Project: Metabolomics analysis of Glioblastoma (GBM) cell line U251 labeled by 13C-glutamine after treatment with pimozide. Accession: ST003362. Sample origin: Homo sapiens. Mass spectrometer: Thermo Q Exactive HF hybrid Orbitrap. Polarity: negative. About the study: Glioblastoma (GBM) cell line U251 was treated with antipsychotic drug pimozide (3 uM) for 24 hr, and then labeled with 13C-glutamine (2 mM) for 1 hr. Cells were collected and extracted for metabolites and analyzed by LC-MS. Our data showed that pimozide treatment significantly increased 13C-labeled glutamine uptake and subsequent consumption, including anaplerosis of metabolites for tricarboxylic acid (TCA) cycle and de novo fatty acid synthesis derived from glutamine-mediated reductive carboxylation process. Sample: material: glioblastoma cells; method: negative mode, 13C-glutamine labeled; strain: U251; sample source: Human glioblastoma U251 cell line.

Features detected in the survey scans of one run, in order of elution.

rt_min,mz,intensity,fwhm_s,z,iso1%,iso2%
15.77,166.015,2.7e5,3,1,12,-
15.83,273.016,1.7e5,133,-,-,-
15.85,257.103,1.7e5,3,1,14,-
15.86,229.108,1.1e5,3,1,14,-
15.87,253.074,3.8e5,4,1,11,-
15.90,257.139,1.5e5,4,1,16,-
15.92,216.106,1.3e5,3,-,-,-
15.94,276.991,4.0e5,57,-,-,-
15.95,206.989,1.6e5,33,-,-,-
15.95,275.150,1.3e5,3,1,15,-
15.97,218.988,1.2e5,61,-,-,-
15.98,291.007,4.5e5,68,1,9,-
16.02,243.123,1.6e5,3,1,15,-
16.10,329.190,2.0e5,3,1,18,-
16.11,506.690,1.5e5,2,2,57,-
16.13,155.071,1.2e5,9,-,-,-
16.14,245.139,1.7e5,9,-,-,-
16.14,211.000,2.2e5,62,-,-,-
16.22,146.966,1.3e5,34,-,-,-
16.23,171.103,1.2e5,15,-,-,-
16.25,159.103,5.4e5,3,-,-,-
16.33,199.098,1.5e5,3,-,-,-
16.35,257.139,2.3e5,6,1,15,-
16.44,239.092,2.4e5,4,-,-,-
16.47,295.122,2.1e5,8,-,-,-
16.52,224.996,1.5e5,44,-,-,-
16.54,308.998,5.5e5,48,1,8,-
16.55,207.066,3.6e5,3,1,13,-
16.55,289.165,1.3e5,3,-,-,-
16.57,245.002,1.9e5,45,1,8,-
16.59,239.092,2.3e5,5,-,-,-
16.61,305.023,1.4e5,85,-,-,-
16.67,257.139,2.3e5,3,1,15,-
16.69,187.098,2.5e5,3,1,10,-
16.74,323.013,3.5e5,59,-,-,-
16.74,255.124,1.8e5,3,1,14,-
16.77,168.103,3.2e5,3,1,12,-
16.78,228.991,8.7e5,28,-,-,-
16.78,231.006,4.0e5,28,-,-,-
16.78,183.005,2.6e5,8,1,6,-
